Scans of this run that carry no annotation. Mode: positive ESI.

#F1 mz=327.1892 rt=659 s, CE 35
98.984 100
70.065 30
174.991 9

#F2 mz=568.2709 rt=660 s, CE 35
568.271 100
127.086 64
155.081 51
414.713 40
558.677 38
185.120 36
481.325 34
177.087 34

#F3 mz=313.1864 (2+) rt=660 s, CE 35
429.246 100
129.102 85
147.361 70
147.353 66
173.456 64
84.080 56
169.133 55
147.332 53
147.372 51
204.134 51

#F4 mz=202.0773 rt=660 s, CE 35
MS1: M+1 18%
202.077 100
140.954 3
66.001 3

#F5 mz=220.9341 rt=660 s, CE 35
90.976 100
97.095 29
138.001 28
114.119 26
206.756 25
58.030 24
66.042 24
155.924 24

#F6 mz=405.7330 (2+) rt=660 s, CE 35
173.462 100
642.365 41
568.320 25
405.731 25
713.403 25
586.347 22
169.096 22
388.352 21
689.702 20
345.449 20

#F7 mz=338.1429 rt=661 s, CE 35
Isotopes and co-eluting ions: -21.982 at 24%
338.143 100
246.735 14
259.897 13
128.895 13
180.781 13
274.962 12
141.988 12

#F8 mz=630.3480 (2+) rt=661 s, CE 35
630.347 100
173.463 33
809.455 25
226.118 21
877.494 18
169.133 17
710.391 16
173.454 15
866.482 15
155.081 15

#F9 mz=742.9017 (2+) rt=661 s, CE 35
742.902 100
173.461 96
427.910 13
351.061 13
586.323 12
994.558 12
412.479 11
174.953 11
275.374 11
327.301 11

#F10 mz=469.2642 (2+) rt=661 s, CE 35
173.456 100
613.340 58
173.465 50
169.133 33
405.235 30
614.343 25
727.570 22
297.190 22
210.024 21
419.004 21

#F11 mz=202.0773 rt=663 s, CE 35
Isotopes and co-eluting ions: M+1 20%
202.077 100
173.459 23
173.467 6
102.091 5
173.452 4
103.020 3
193.307 3
174.636 3
113.446 3

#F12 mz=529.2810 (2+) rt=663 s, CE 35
529.281 100
173.460 21
460.802 18
147.361 18
826.397 16
147.350 15
741.378 12
392.815 11
1040.057 11
468.927 10

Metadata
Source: Homo sapiens
Acquired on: Obitrap ID-X Tribrid
Clinical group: deceased body donor
Time: 790 days post-mortem
Material: tibial bone
Decomposition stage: Skeletonised
Method: HILIC, positive ESI, metabolomics
Data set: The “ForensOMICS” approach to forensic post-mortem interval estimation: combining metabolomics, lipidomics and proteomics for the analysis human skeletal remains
